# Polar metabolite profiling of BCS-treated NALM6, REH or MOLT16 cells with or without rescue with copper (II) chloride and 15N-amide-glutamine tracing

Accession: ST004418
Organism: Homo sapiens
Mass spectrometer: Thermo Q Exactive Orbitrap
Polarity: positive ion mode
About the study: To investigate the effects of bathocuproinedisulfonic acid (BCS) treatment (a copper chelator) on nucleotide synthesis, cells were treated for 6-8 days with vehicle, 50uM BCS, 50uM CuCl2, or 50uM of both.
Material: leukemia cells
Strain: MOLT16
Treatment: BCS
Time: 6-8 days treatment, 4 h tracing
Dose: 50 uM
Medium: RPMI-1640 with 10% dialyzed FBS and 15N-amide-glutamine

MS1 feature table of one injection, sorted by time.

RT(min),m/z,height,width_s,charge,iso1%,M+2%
3.73,136.051,1.1e5,29,-,-,-
3.75,84.509,2.3e5,22,-,-,-
3.75,270.315,1.7e5,51,-,-,-
3.75,480.948,1.3e5,60,-,-,-
3.75,835.602,1.3e5,9,-,-,-
3.75,184.074,9.8e4,13,-,-,-
3.75,272.999,9.7e4,9,-,-,-
3.78,335.105,6.8e5,44,-,-,-
3.78,513.020,2.7e5,25,-,-,-
3.78,341.035,1.8e5,30,-,-,-
3.78,449.981,1.3e5,38,-,-,-
3.78,792.550,8.8e4,10,-,-,-
3.80,124.083,4.0e5,32,-,-,-
3.80,154.117,1.6e5,33,-,-,-
3.80,230.066,1.2e5,17,-,-,-
3.80,271.093,1.0e5,35,-,-,-
3.80,309.226,1.0e5,62,-,-,-
3.80,205.086,9.7e4,25,-,-,-
3.83,196.043,1.4e5,26,-,-,-
3.83,111.079,1.3e5,30,-,-,-
3.83,730.535,1.1e5,22,-,-,-
3.83,123.100,9.7e4,29,-,-,-
3.85,359.053,2.0e5,17,-,-,-
3.85,127.098,1.8e5,76,-,-,-
3.85,726.537,8.6e4,12,-,-,-
3.87,342.026,3.3e5,17,-,-,-
3.87,139.062,9.8e4,22,-,-,-
3.90,172.061,6.6e5,23,-,-,-
3.90,270.090,2.2e5,38,-,-,-
3.90,254.095,2.2e5,25,-,-,-
3.90,324.016,2.1e5,22,-,-,-
3.90,126.094,1.3e5,43,-,-,-
3.90,107.060,1.3e5,32,-,-,-
3.90,209.056,1.1e5,13,-,-,-
3.90,102.128,8.5e4,17,-,-,-
3.92,213.087,3.5e5,42,-,-,-
3.92,252.107,2.9e5,22,-,-,-
3.92,412.935,2.2e5,59,-,-,-
3.92,336.108,1.2e5,49,-,-,-
3.92,748.609,1.1e5,12,-,-,-
3.92,664.455,8.2e4,13,-,-,-
3.95,843.940,3.4e5,39,-,-,-
3.95,487.005,2.5e5,14,-,-,-
3.95,150.113,2.1e5,17,-,-,-
3.95,111.493,1.4e5,68,-,-,-
3.95,155.045,1.3e5,54,-,-,-
3.95,206.067,1.1e5,12,-,-,-
3.95,259.081,9.6e4,16,-,-,-
3.95,222.135,9.0e4,10,-,-,-
3.95,283.078,8.8e4,13,-,-,-
3.97,449.968,4.7e5,57,-,-,-
3.97,224.114,1.2e5,39,-,-,-
3.97,251.185,1.0e5,33,-,-,-
3.97,231.098,9.1e4,26,-,-,-
3.97,245.114,9.1e4,9,-,-,-
3.99,428.950,1.5e5,54,-,-,-
3.99,236.114,1.1e5,28,-,-,-
3.99,180.078,1.1e5,19,-,-,-
3.99,187.098,1.0e5,7,-,-,-
3.99,230.103,9.4e4,9,-,-,-
3.99,502.244,8.5e4,10,-,-,-
3.99,402.356,7.3e4,13,-,-,-
4.02,721.503,1.2e5,59,-,-,-
4.02,414.028,1.2e5,9,-,-,-
4.02,245.194,8.3e4,12,-,-,-
4.04,206.083,1.3e5,23,-,-,-
4.04,310.068,1.2e5,55,-,-,-
4.04,138.086,1.1e5,48,-,-,-
4.04,276.195,7.8e4,23,-,-,-
4.04,124.123,7.5e4,22,-,-,-
4.04,152.034,7.4e4,14,-,-,-
4.04,144.066,7.0e4,10,-,-,-
4.07,157.097,1.5e5,45,-,-,-
4.07,242.031,1.1e5,45,-,-,-
4.07,99.068,1.0e5,16,-,-,-
4.07,459.974,8.9e4,20,-,-,-
4.09,301.102,5.3e5,23,-,-,-
4.09,130.050,4.0e5,46,-,-,-
4.09,226.017,1.3e5,59,-,-,-
4.09,90.547,8.9e4,28,-,-,-
4.09,141.102,7.9e4,16,-,-,-
4.12,258.079,6.5e5,54,-,-,-
4.12,445.952,5.7e5,59,-,-,-
4.12,124.083,4.6e5,17,-,-,-
4.12,124.092,4.0e5,30,-,-,-
4.12,411.943,2.9e5,65,-,-,-
4.12,162.076,2.8e5,68,-,-,-
4.12,445.935,2.2e5,14,-,-,-
4.12,101.035,2.1e5,67,-,-,-
4.12,313.142,9.9e4,42,-,-,-
4.14,303.070,2.0e5,23,-,-,-
4.14,137.059,1.5e5,16,-,-,-
4.14,288.070,1.4e5,25,-,-,-
4.14,524.371,8.5e4,12,-,-,-
4.14,180.095,7.3e4,7,-,-,-
4.14,212.038,7.1e4,17,-,-,-
4.16,211.119,1.4e5,14,-,-,-
4.16,172.108,1.2e5,29,-,-,-
4.16,247.130,1.2e5,29,-,-,-
4.16,245.114,1.0e5,12,-,-,-
4.16,307.048,9.7e4,9,-,-,-
4.16,326.091,9.3e4,30,-,-,-
4.16,187.072,8.8e4,7,-,-,-
4.16,238.129,8.5e4,13,-,-,-
4.16,247.088,8.2e4,23,-,-,-
4.16,157.109,7.7e4,13,-,-,-
4.19,483.043,3.1e5,36,-,-,-
4.19,112.039,1.5e5,58,-,-,-
4.21,228.232,1.0e5,68,-,-,-
4.21,187.098,9.2e4,10,-,-,-
4.21,844.942,8.4e4,7,-,-,-
4.24,90.108,1.6e5,25,-,-,-
4.24,84.509,9.2e4,10,-,-,-
4.26,121.064,6.1e4,9,-,-,-
4.31,180.113,1.1e5,32,-,-,-
4.31,125.107,1.1e5,22,-,-,-
4.31,177.066,1.1e5,45,-,-,-
4.31,300.200,9.0e4,9,-,-,-
4.31,152.034,8.1e4,7,-,-,-
4.31,196.108,7.0e4,19,-,-,-
4.33,139.123,1.1e5,46,-,-,-
4.33,203.104,7.9e4,12,-,-,-
4.33,818.928,7.9e4,19,-,-,-
4.33,135.055,7.3e4,10,-,-,-
4.33,792.585,6.7e4,10,-,-,-
4.36,111.067,1.9e5,14,-,-,-
4.36,286.091,1.1e5,26,-,-,-
4.36,205.086,9.4e4,19,-,-,-
4.38,107.060,8.8e4,23,-,-,-
4.38,217.082,6.6e4,16,-,-,-
4.40,241.154,1.9e5,28,-,-,-
4.40,449.981,1.2e5,14,-,-,-
4.40,72.068,9.4e4,19,-,-,-
4.40,355.004,8.8e4,12,-,-,-
4.40,281.139,8.7e4,20,-,-,-
4.40,294.115,7.5e4,17,-,-,-
4.43,128.034,1.3e5,55,-,-,-
4.43,127.039,1.1e5,22,-,-,-
4.43,341.036,8.5e4,9,-,-,-
4.45,141.102,9.8e4,13,-,-,-
4.45,183.077,9.4e4,16,-,-,-
4.45,84.509,8.7e4,26,-,-,-
4.45,208.170,7.1e4,20,-,-,-
4.45,90.217,6.1e4,35,-,-,-
4.48,123.100,1.1e5,68,-,-,-
4.48,279.092,8.4e4,13,-,-,-
4.50,312.114,1.2e5,35,-,-,-
4.50,96.056,1.0e5,29,-,-,-
4.50,154.117,9.2e4,45,-,-,-
4.50,276.194,8.7e4,20,-,-,-
4.53,178.159,9.8e4,77,-,-,-
4.53,306.081,7.0e4,23,-,-,-
4.55,576.004,8.7e4,15,-,-,-
4.55,206.067,8.3e4,22,-,-,-
4.55,214.180,6.7e4,9,-,-,-
4.57,245.095,2.8e5,42,-,-,-
4.57,347.107,1.1e5,13,-,-,-
4.57,334.112,7.9e4,13,-,-,-
4.57,492.985,7.8e4,23,-,-,-
4.60,278.086,1.5e5,28,-,-,-
4.60,102.128,1.2e5,36,-,-,-
4.62,158.190,1.3e5,49,-,-,-
4.62,403.004,8.9e4,14,-,-,-
4.62,313.102,6.4e4,12,-,-,-
4.65,113.090,1.2e5,43,-,-,-
4.65,138.092,8.6e4,14,-,-,-
4.65,353.116,8.3e4,10,-,-,-
4.65,167.034,8.0e4,17,-,-,-
4.65,521.083,7.6e4,14,-,-,-
4.65,142.123,7.5e4,12,-,-,-
4.65,300.200,7.4e4,17,-,-,-
4.67,287.086,9.9e4,25,-,-,-
4.69,124.092,2.4e5,28,-,-,-
4.69,111.081,1.8e5,12,-,-,-
4.69,90.218,1.2e5,35,-,-,-
4.72,124.082,2.2e5,32,-,-,-
4.72,221.121,2.0e5,72,-,-,-
4.72,604.057,9.7e4,17,-,-,-
4.72,594.030,8.7e4,13,-,-,-
4.74,201.087,4.4e5,33,-,-,-
4.74,518.044,7.5e4,13,-,-,-
4.74,91.054,7.2e4,7,-,-,-
4.82,206.104,3.4e5,7,-,-,-
4.82,184.108,3.0e5,9,-,-,-
4.82,144.077,2.9e5,23,-,-,-
4.82,205.109,2.8e5,20,-,-,-
4.82,180.077,2.2e5,10,-,-,-
4.82,139.062,1.6e5,49,-,-,-
4.82,173.082,1.5e5,14,-,-,-
4.82,212.114,1.4e5,13,-,-,-
4.82,243.135,1.1e5,30,-,-,-
4.82,165.066,1.0e5,29,-,-,-
4.82,219.088,1.0e5,9,-,-,-
4.82,353.115,9.3e4,7,-,-,-
4.82,206.067,9.3e4,10,-,-,-
4.84,155.093,6.4e5,19,-,-,-
4.84,170.093,6.0e5,13,-,-,-
4.84,123.067,4.0e5,7,-,-,-
4.84,164.082,3.9e5,14,-,-,-
4.84,168.113,3.8e5,6,-,-,-
